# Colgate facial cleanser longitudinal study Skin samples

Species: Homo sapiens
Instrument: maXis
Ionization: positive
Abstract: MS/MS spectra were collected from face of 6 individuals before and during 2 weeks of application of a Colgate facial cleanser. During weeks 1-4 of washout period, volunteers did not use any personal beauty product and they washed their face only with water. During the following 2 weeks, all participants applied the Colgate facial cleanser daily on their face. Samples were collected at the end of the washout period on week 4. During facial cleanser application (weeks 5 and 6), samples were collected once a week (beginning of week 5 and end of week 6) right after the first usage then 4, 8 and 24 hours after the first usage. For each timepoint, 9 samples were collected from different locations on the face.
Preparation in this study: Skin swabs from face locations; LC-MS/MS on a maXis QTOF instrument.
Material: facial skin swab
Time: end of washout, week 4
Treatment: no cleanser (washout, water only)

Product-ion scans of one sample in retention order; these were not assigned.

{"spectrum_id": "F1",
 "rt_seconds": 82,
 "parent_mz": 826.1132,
 "productMz": [183.1014,185.9422,188.0689,205.0967,247.9329,250.9127,252.9726,326.1824,352.9668,396.9530,455.9813,457.9830,475.9866,540.0078,558.0152,558.9760,608.0212,622.0228,623.0360,644.0198,784.9753,785.0386],
 "intensity": [4,3,26,34,3,3,5,6,8,3,8,3,5,5,5,3,3,100,11,5,3,3]}

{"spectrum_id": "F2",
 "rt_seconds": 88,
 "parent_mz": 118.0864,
 "productMz": [118.0436,118.0838,118.1201,118.1505],
 "intensity": [6,100,40,5]}

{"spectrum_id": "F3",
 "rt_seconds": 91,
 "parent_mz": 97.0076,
 "productMz": [88.0788,97.0066],
 "intensity": [6,100]}

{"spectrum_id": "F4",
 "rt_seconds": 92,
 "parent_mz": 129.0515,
 "productMz": [82.0663,92.9460,107.9069],
 "intensity": [100,96,34]}

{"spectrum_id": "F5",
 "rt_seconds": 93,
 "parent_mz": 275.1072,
 "productMz": [106.1068,148.1031,159.1371,205.1961,220.1234,238.8885,241.1398,248.0034,252.9963,257.2455,258.0031,258.0699,258.1406,258.2535,273.1806,275.1086],
 "intensity": [3,10,15,12,2,3,14,9,9,12,6,6,8,6,6,100]}

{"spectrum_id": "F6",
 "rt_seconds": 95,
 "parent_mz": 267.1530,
 "productMz": [139.1072,183.0972,197.1137,209.0789,216.9930,219.2142,220.1310,245.1010,249.1158,249.1498,251.2438,251.9419,265.2486,267.1519],
 "intensity": [38,16,25,24,7,21,17,17,33,10,27,17,28,100]}

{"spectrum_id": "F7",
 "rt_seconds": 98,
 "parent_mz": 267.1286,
 "productMz": [87.9700,153.1686,193.0655,197.1098,210.7658,221.0596,221.1012,221.1734,225.1127,245.9642,247.2419,249.0858,250.1055,259.0262,263.7116],
 "intensity": [10,71,52,50,16,28,42,100,44,28,42,59,33,43,33]}

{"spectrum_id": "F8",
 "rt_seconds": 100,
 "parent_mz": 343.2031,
 "productMz": [110.0674,163.0736,164.0819,175.0304,175.1217,177.1101,182.0748,183.0959,184.0991,185.1014,190.9626,223.0611,245.0777,251.1426,265.0726,282.0881,297.1544,299.1164,307.0779,328.1977,341.1158,341.1788],
 "intensity": [8,26,10,6,6,11,6,100,12,6,5,8,9,9,9,7,10,6,14,11,6,11]}

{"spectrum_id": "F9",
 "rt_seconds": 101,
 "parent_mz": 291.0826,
 "productMz": [139.0395,139.1778,160.0553,160.1197,163.0421,205.0928,210.8096,273.0827,273.1316,289.1344,291.0829],
 "intensity": [100,8,34,47,21,13,8,24,23,24,87]}

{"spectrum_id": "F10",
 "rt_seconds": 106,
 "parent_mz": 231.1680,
 "productMz": [99.9828,116.0693,117.0720,131.9792,132.1001,135.9651,159.0769,167.1051,170.1146,186.1340,186.1629,208.9731,209.1668,212.1266,213.1092,214.0853,231.1665],
 "intensity": [5,6,5,1,12,5,6,7,5,6,3,9,2,6,5,4,100]}

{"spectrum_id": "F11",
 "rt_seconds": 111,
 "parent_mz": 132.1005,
 "productMz": [86.0969,87.0491,87.1029,100.0334,113.9607,115.0409,132.0994],
 "intensity": [33,37,36,29,56,24,100]}

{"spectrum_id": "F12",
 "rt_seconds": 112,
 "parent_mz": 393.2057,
 "productMz": [113.9827,149.0236,150.0224,197.0087,199.1035,201.8635,233.0736,235.0926,241.1996,260.1411,277.1308,290.1901,318.1317,323.2463,327.1798,329.2277,347.1848,351.0047,360.2436,365.1779,391.1713,393.2034],
 "intensity": [2,10,5,5,5,2,5,3,2,6,5,5,4,2,4,2,4,5,4,4,5,100]}

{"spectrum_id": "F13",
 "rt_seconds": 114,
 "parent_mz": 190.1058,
 "productMz": [92.9672,119.0881,143.1056,144.0995,155.1061,172.0985,173.0848,183.0601,190.1051],
 "intensity": [26,28,22,100,28,42,63,16,81]}

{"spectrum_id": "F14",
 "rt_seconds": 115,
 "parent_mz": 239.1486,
 "productMz": [89.0602,109.0669,133.0822,134.0871,139.1044,195.1250,222.8565,223.1145,227.8223,232.9971,239.1452],
 "intensity": [23,15,80,14,14,26,7,18,5,5,100]}

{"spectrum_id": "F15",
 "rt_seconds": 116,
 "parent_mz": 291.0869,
 "productMz": [123.0427,139.0368,140.0372,144.1050,148.0420,165.0532,166.0569,192.1452,203.0635,205.0953,209.0355,235.0470,246.0408,250.0827,272.9135,273.0742,275.2626,287.1577,289.0872,289.1182,289.1500,291.0830],
 "intensity": [36,29,8,9,9,21,8,10,10,8,9,9,9,8,8,17,10,11,23,7,9,100]}

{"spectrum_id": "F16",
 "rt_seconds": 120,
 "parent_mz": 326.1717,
 "productMz": [88.0452,95.0566,133.0880,153.8208,177.0703,221.1262,247.1421,249.0623,261.1252,262.1539,264.1567,266.2405,280.1681,281.1480,281.1718,282.2374,308.1590,324.1893,326.1702],
 "intensity": [5,1,3,1,6,4,4,3,4,5,2,4,48,7,13,1,3,5,100]}

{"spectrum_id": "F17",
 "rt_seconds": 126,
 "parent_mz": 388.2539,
 "productMz": [89.0621,134.0907,172.1400,177.1120,177.1575,189.0536,220.0638,234.9898,274.1811,279.1338,287.0050,303.0858,325.1428,326.1493,329.1872,336.0099,347.1887,357.1241,369.1168,371.2232,372.2259,386.1405],
 "intensity": [13,18,14,9,4,9,10,16,13,9,15,20,12,5,10,10,7,12,19,100,21,14]}

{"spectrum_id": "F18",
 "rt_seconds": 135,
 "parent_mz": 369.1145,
 "productMz": [116.0295,131.0709,133.0812,137.0560,195.1006,197.0813,208.0667,219.0608,221.8496,225.1060,227.0826,275.0775,283.1845,297.1745,300.9116,303.1274,310.3135,319.0597,359.2521,367.1595,367.1828,369.1156],
 "intensity": [8,8,7,13,5,7,9,11,5,7,6,9,10,3,3,7,3,8,5,12,13,100]}

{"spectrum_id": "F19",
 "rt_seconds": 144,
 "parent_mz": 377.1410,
 "productMz": [142.9956,163.0401,164.1207,178.0889,202.0255,207.0671,209.0862,253.0897,253.1778,260.1703,275.1181,311.0984,317.2334,319.1357,325.0883,337.0159,341.2249,347.1494,354.0986,361.1419,375.1418,377.1414],
 "intensity": [4,5,3,5,4,5,4,4,5,6,4,4,3,6,4,4,3,6,5,4,6,100]}

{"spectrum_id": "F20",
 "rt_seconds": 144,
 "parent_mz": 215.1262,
 "productMz": [99.0449,115.9510,151.0383,157.0750,172.0854,172.9902,173.0591,179.1776,197.0585,215.1268],
 "intensity": [14,3,9,14,10,8,15,15,10,100]}

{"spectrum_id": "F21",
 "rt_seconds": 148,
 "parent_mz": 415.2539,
 "productMz": [89.0593,103.0423,112.0725,133.0865,137.0580,160.0959,169.0938,172.1404,177.0762,177.1110,191.0880,221.1375,235.1223,249.0548,296.1283,323.1743,327.2039,357.3448,371.2344,413.1636,413.2231,415.2588],
 "intensity": [14,8,7,49,7,8,9,10,8,46,8,13,9,7,9,7,10,9,21,8,15,100]}

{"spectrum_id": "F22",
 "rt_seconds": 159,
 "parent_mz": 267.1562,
 "productMz": [111.0825,129.0714,157.0631,159.0833,166.0863,179.1419,187.0748,189.0885,189.1411,193.0870,198.0724,204.0830,213.1266,218.0950,221.1552,226.1073,231.1073,231.1378,249.1110,250.1168,251.1149,267.1557],
 "intensity": [1,1,1,2,1,1,2,2,1,1,1,2,1,1,2,1,2,2,57,9,1,100]}

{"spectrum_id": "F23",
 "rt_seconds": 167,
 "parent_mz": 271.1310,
 "productMz": [86.0940,99.0802,153.0198,161.0657,165.0870,169.0788,171.1115,174.0717,177.0536,189.0118,193.0858,193.1136,195.0990,207.0566,217.1182,219.0869,225.0625,235.0648,240.0985,251.0743,252.1249,271.1274],
 "intensity": [10,19,20,10,12,15,14,14,13,17,10,12,10,9,15,10,11,14,18,12,22,100]}

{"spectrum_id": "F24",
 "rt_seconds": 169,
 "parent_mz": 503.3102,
 "productMz": [87.0510,89.0634,90.0677,107.0711,131.0725,133.0878,177.1145,178.1177,179.1210,181.0533,182.0585,221.1416,222.1444,239.1523,283.1767,309.1951,327.2056,353.2205,371.2353,415.2554,459.2819,503.3104],
 "intensity": [2,10,2,2,7,39,42,3,3,4,2,7,2,5,7,2,7,4,4,3,7,100]}

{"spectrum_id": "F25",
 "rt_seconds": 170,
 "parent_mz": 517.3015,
 "productMz": [89.0615,95.0909,99.0502,103.0443,133.0910,147.0663,177.1134,178.1190,193.0915,222.1557,225.1459,245.0956,247.1097,249.1210,260.0947,263.1603,283.1882,327.2297,443.1325,503.2764,503.3263,517.3016],
 "intensity": [21,20,22,70,96,26,24,26,17,20,21,17,21,35,27,20,17,22,18,18,52,100]}

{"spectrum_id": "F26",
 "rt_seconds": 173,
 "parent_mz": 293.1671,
 "productMz": [89.0692,95.0537,123.0565,139.0627,139.1309,165.1372,181.0619,189.0557,199.0834,207.0719,209.1230,211.1899,216.9963,223.0925,233.1303,240.1909,251.1020,267.1548,274.1170,283.1964,291.1350],
 "intensity": [50,40,61,100,80,45,47,73,46,54,95,36,50,37,55,50,45,45,29,30,30]}

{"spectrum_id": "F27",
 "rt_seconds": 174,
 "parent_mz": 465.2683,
 "productMz": [106.0413,125.0727,134.0917,140.0710,151.0565,153.1433,181.0647,184.0874,217.1489,249.1291,269.1620,271.1641,283.1124,298.1222,303.0753,303.1081,317.1794,333.2021,419.2578,429.2686,463.2840,465.2690],
 "intensity": [3,4,3,4,4,8,7,5,3,4,3,3,3,3,5,3,3,3,4,3,5,100]}

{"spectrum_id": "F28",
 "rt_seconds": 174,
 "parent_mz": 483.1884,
 "productMz": [137.0674,153.1380,155.0838,165.0686,181.0643,182.0672,199.0780,207.0834,231.0836,232.0924,247.1738,249.1300,256.0687,267.1766,297.1414,301.1135,325.1182,343.1287,344.1368,421.2629,433.2029,481.2956],
 "intensity": [3,2,3,2,100,7,11,6,9,2,3,4,2,5,2,3,6,16,4,3,3,17]}

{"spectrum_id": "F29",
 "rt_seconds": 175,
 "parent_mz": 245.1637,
 "productMz": [96.1010,97.0767,97.1094,107.0969,120.0925,123.0947,125.1095,126.1107,139.1269,143.1127,153.1414,162.9900,171.1198,185.1447,189.1334,193.1446,203.9813,209.1804,211.1539,227.1601,229.1345,245.1653],
 "intensity": [10,9,1,5,5,4,12,5,5,2,7,2,5,6,20,7,5,5,14,16,5,100]}

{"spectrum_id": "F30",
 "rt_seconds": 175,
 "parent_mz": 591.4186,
 "productMz": [86.0772,133.1000,134.1032,175.1123,177.1295,195.1379,205.0812,221.1583,265.1885,268.2005,283.2054,293.1672,294.1756,309.2372,327.2240,371.2660,397.2722,445.2391,459.3300,547.3886,575.3503,591.4182],
 "intensity": [4,46,8,12,55,6,5,7,8,5,20,5,6,5,7,7,5,5,13,7,9,100]}

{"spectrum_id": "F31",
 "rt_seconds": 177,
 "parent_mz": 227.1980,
 "productMz": [94.0922,99.0932,107.1072,109.1187,123.1006,125.1154,127.0924,127.1309,133.1223,150.1589,151.1362,167.1688,169.1501,173.1583,183.1235,191.1296,191.1720,192.1738,209.1140,209.1854,210.1873,227.1951],
 "intensity": [7,8,6,25,11,7,17,45,8,7,17,19,16,7,6,6,9,10,8,100,18,54]}

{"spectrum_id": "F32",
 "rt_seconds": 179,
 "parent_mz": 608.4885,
 "productMz": [89.0749,131.0917,133.1088,134.1122,175.1268,177.1446,181.0781,221.1788,239.1895,267.2057,283.2295,309.2135,327.2545,365.2096,397.3129,559.4282,591.4594,592.4656,605.4445,606.3366,606.4439,608.4904],
 "intensity": [3,2,15,2,3,18,3,5,3,7,2,3,2,2,3,2,29,7,4,2,4,100]}

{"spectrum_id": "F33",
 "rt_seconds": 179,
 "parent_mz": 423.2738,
 "productMz": [159.1069,163.1039,164.1104,167.0995,168.1032,181.0797,193.1203,194.1262,200.1173,205.1173,237.1535,249.1536,287.1595,295.1810,301.1592,323.1831,355.2103,356.2114,387.2503,405.2597,406.2721,421.2457],
 "intensity": [3,17,4,100,14,3,6,3,4,6,4,4,3,3,5,4,12,7,18,21,6,4]}

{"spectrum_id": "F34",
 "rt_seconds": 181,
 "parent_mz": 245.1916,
 "productMz": [93.0878,97.1222,107.1063,119.1090,125.1218,135.1493,141.1252,156.0807,163.1104,171.1425,177.1335,189.1519,190.1671,191.1471,191.1876,198.2256,209.1594,227.1766,228.1821,228.2188,245.1906],
 "intensity": [2,11,2,1,8,2,3,1,3,4,3,25,2,2,2,3,3,34,4,2,100]}

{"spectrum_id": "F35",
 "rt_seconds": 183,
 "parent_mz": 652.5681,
 "productMz": [89.0822,104.0690,118.1159,132.1320,133.1184,134.1205,161.1548,163.1169,177.1570,181.0879,221.1911,239.2052,283.2517,307.2265,327.2787,407.2891,485.4129,503.4240,635.5405,636.5323,649.5373,652.5657],
 "intensity": [10,3,3,3,21,9,3,3,16,6,6,4,4,6,4,4,3,3,27,6,6,100]}

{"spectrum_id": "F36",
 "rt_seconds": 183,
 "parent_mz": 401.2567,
 "productMz": [167.1116,181.1329,187.1229,205.1318,247.1504,262.1714,269.1521,279.1287,291.1678,292.1715,309.1877,315.1571,322.1596,328.1772,330.1891,331.1960,337.1842,352.2122,368.2106,383.2406,384.2484,401.2564],
 "intensity": [12,11,17,11,13,9,11,14,14,10,11,21,9,10,46,13,14,14,15,100,34,33]}

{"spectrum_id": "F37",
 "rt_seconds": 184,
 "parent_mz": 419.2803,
 "productMz": [167.1147,173.1027,205.1394,217.1436,235.1582,247.1578,261.1593,263.1766,265.1770,269.1452,291.1746,315.1685,323.2119,330.1951,331.2012,343.2059,351.2112,369.2272,383.2499,384.2485,401.2632,402.2709],
 "intensity": [64,16,29,27,13,13,9,9,19,8,11,45,10,100,38,25,14,15,83,14,94,15]}

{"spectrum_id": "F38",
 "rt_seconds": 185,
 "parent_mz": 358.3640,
 "productMz": [86.1182,89.0846,133.1209,136.1112,181.1016,198.1275,199.2350,227.2368,229.1878,240.1474,245.2470,249.2185,254.2100,271.1990,271.2227,277.0749,283.2516,297.2827,338.1215,340.1681,343.2003,358.3587],
 "intensity": [17,15,18,7,6,7,66,100,6,11,12,7,8,7,6,7,10,7,7,6,9,23]}

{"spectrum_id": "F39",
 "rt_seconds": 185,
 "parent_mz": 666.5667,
 "productMz": [97.0925,103.1045,104.0957,133.1269,134.1010,165.1188,177.1537,193.1309,203.0573,203.1595,257.2086,259.2034,265.1898,269.2625,307.2491,321.2008,323.2353,325.2484,363.2709,532.3439,649.5405,666.5574],
 "intensity": [29,39,23,24,26,27,36,24,26,27,28,24,26,30,25,24,37,29,23,23,31,100]}

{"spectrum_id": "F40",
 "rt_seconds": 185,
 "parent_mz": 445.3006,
 "productMz": [133.1215,134.1168,151.0756,177.1680,195.1486,199.1258,199.2000,213.1289,227.1740,248.1746,267.2450,285.2531,293.2900,305.2107,308.2687,366.2807,368.2244,413.2991,442.4064,443.2740,443.3861,445.2971],
 "intensity": [11,10,7,8,9,8,10,10,12,8,8,9,9,10,10,8,8,10,9,11,8,100]}

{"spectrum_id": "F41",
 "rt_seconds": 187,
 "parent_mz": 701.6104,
 "productMz": [91.0818,137.1006,181.0985,184.1296,213.1582,247.1997,256.0992,269.2377,275.2603,283.1507,308.2556,325.2325,343.2129,343.2405,357.1115,401.3110,445.3267,487.3303,513.3910,699.5312,699.6785,701.6103],
 "intensity": [2,2,3,4,2,3,3,3,2,2,2,4,4,5,3,2,2,2,6,3,2,100]}

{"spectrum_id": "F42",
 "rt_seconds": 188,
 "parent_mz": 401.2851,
 "productMz": [103.0751,110.1289,123.0833,167.1242,197.1788,211.1590,212.1624,213.1374,237.1371,247.1688,263.1617,304.2002,311.2426,330.2111,349.3155,351.2360,355.2779,367.3219,371.2683,383.2774,384.2875,399.3066],
 "intensity": [2,2,2,4,2,100,17,2,2,2,3,2,2,4,2,2,4,2,2,11,2,4]}

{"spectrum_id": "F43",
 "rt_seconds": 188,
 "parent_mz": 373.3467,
 "productMz": [89.0914,107.1212,109.1387,110.1424,119.1287,121.1393,133.1306,135.1622,137.1056,137.1416,138.1511,147.1171,149.1786,165.1831,167.1236,175.2058,193.2218,211.2385,212.2413,225.1922,307.2794,373.3442],
 "intensity": [5,3,7,2,5,2,8,11,2,2,2,3,2,2,3,16,23,100,10,2,2,2]}

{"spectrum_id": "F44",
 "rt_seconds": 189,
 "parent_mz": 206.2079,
 "productMz": [121.1223,145.1125,161.1738,173.1210,173.1375,175.0942,189.1780],
 "intensity": [19,25,15,18,12,7,100]}

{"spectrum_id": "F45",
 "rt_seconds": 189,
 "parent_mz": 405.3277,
 "productMz": [76.0662,97.1006,107.1054,108.0884,129.0635,133.1261,151.1662,163.1289,167.1273,175.0960,176.1675,179.1681,193.1438,222.2119,265.2493,291.2833,293.1993,352.3384,362.3789,370.3650,389.3352,392.3322],
 "intensity": [40,38,58,37,39,50,66,51,100,35,38,43,37,38,38,37,43,45,39,56,42,46]}

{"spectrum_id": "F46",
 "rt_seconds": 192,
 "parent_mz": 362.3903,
 "productMz": [95.1218,123.1644,133.1420,137.1104,161.1602,163.1338,167.1368,181.1172,181.1584,184.1808,214.2212,224.2097,233.2707,289.2910,316.2518,326.3552,327.3619,329.2242,340.8441,343.2359,360.3486,362.3867],
 "intensity": [16,11,18,14,15,18,18,54,11,11,12,12,14,13,15,100,22,13,11,13,14,30]}

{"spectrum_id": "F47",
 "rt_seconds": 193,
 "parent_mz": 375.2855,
 "productMz": [103.0771,110.1115,137.1129,159.1561,175.1508,177.1226,177.1657,192.1473,193.1600,211.2496,212.2514,221.2087,225.2505,233.1720,247.2340,251.1953,255.1658,271.1932,305.2153,327.2141,357.2657,375.2868],
 "intensity": [46,38,82,30,43,58,41,30,51,100,30,32,35,59,34,30,40,42,37,32,52,53]}

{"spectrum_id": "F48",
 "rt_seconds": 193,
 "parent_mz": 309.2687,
 "productMz": [99.1199,121.0900,273.2334,291.2524,292.2552,293.2591,307.2766,309.2696],
 "intensity": [1,2,3,67,9,1,3,100]}

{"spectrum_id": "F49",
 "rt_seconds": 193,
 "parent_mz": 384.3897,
 "productMz": [86.0686,89.0973,117.1005,123.1310,133.1384,150.1608,157.1446,173.1696,177.1834,179.1440,216.1812,221.2257,223.2433,252.1940,271.2266,273.2999,283.1939,301.2710,333.3213,338.3304,365.3349,382.3758],
 "intensity": [21,27,19,18,100,17,24,18,29,16,17,34,21,24,16,21,23,22,16,17,29,41]}

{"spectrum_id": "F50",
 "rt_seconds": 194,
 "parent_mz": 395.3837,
 "productMz": [89.0960,91.0933,107.1160,112.1207,113.1159,131.1212,133.1381,139.1338,167.1377,169.1871,221.2079,241.2215,262.2675,267.2513,279.2502,291.3176,312.2878,325.3445,343.2716,349.3116,377.3724,393.3699],
 "intensity": [68,46,42,42,43,53,100,40,55,34,37,45,56,36,33,39,48,40,36,34,38,68]}

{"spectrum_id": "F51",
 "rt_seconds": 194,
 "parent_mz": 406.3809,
 "productMz": [83.1183,89.0992,122.1557,133.1408,165.1528,174.1509,177.1852,183.1373,199.1435,201.2296,203.2282,209.2393,211.1786,227.1774,235.2083,251.1842,253.1850,287.3073,288.2930,333.3304,389.3560,391.3594],
 "intensity": [30,63,26,87,26,33,100,28,30,36,30,30,35,27,30,26,38,31,27,27,30,29]}

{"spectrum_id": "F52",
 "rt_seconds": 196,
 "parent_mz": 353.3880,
 "productMz": [125.1524,139.1422,181.1276,197.2035,203.1362,233.2575,235.2018,238.1764,249.2622,253.1762,277.2500,293.3075,295.3052,296.1710,307.3494,315.3235,333.3277,335.3731,336.3721,338.3304,351.3633,353.3840],
 "intensity": [3,3,3,3,3,3,3,3,3,3,3,4,2,3,4,3,3,12,3,2,15,100]}

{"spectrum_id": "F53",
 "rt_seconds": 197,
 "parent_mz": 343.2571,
 "productMz": [99.0881,99.1298,103.0758,127.1054,132.1612,137.1207,163.1479,167.2184,181.1308,182.1361,186.1970,199.1531,212.2217,280.2963,290.3271,295.2633,306.3077,308.3604,325.2357,326.2465,326.3781,343.2569],
 "intensity": [4,3,4,4,9,14,16,4,100,10,3,6,4,3,3,6,4,4,24,9,4,16]}

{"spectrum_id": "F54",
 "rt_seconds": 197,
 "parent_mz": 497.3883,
 "productMz": [93.1165,145.1172,151.1070,152.1101,169.1263,181.1329,185.1646,185.1937,186.1662,207.2275,211.1560,215.1219,221.2039,233.1547,249.2573,253.1873,271.2404,287.2522,295.2159,313.2313,314.2455,495.5045],
 "intensity": [8,11,100,10,60,7,38,6,13,7,14,8,7,7,7,10,8,8,17,32,8,15]}

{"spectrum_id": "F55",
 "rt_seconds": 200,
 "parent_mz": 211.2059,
 "productMz": [85.0719,95.1020,95.1342,105.0875,106.0906,111.1018,128.1459,133.1693,136.1203,137.1663,140.1508,149.1379,150.1418,175.1922,193.2017,193.2253,195.2080,208.1941,211.2044],
 "intensity": [2,4,4,37,3,2,3,3,3,2,2,100,9,2,3,4,4,4,12]}

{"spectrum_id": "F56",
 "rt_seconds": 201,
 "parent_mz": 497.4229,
 "productMz": [151.1169,152.1187,153.1404,169.1372,173.1703,185.1763,186.1834,211.1671,227.2069,253.2073,275.2309,281.2902,295.2345,296.2384,297.2953,313.2563,314.2560,458.5006,494.4959,495.4811,495.5204,495.5624],
 "intensity": [100,8,5,60,3,52,6,5,3,6,4,3,25,4,3,59,6,3,4,4,10,4]}

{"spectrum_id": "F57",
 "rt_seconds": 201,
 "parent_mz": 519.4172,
 "productMz": [91.1245,133.1522,173.1817,184.1925,191.2476,197.2034,233.2019,294.2937,301.3156,305.3105,306.2993,321.3122,323.2933,325.3084,365.2486,443.3513,483.4213,501.4797,516.5526,517.4379,517.5283,519.4129],
 "intensity": [18,41,16,17,15,17,26,21,21,17,19,21,16,20,15,16,17,17,28,16,26,100]}

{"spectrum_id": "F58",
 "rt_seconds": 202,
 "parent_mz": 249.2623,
 "productMz": [93.1127,99.0883,121.0986,156.1538,162.1714,165.1584,173.1344,175.2061,181.0766,191.1951,231.2459,232.2390,233.2136,249.2595],
 "intensity": [25,31,36,18,16,6,26,47,21,19,19,13,9,100]}

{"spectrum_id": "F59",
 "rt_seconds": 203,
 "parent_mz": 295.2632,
 "productMz": [95.0849,97.0984,99.0752,121.0841,123.1564,127.1551,135.1297,151.1321,160.1079,165.1239,179.1194,195.2027,199.2161,202.1775,211.2078,212.2052,231.1836,259.2294,273.1325,277.2470,278.2505,295.2610],
 "intensity": [3,3,6,4,3,3,3,3,5,5,3,3,3,4,5,3,3,6,4,66,13,100]}

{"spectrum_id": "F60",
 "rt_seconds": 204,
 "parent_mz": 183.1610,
 "productMz": [98.0073,125.1364,132.0217,137.1369,160.0219,165.1469,168.9792,183.1610],
 "intensity": [17,19,7,18,30,31,4,100]}
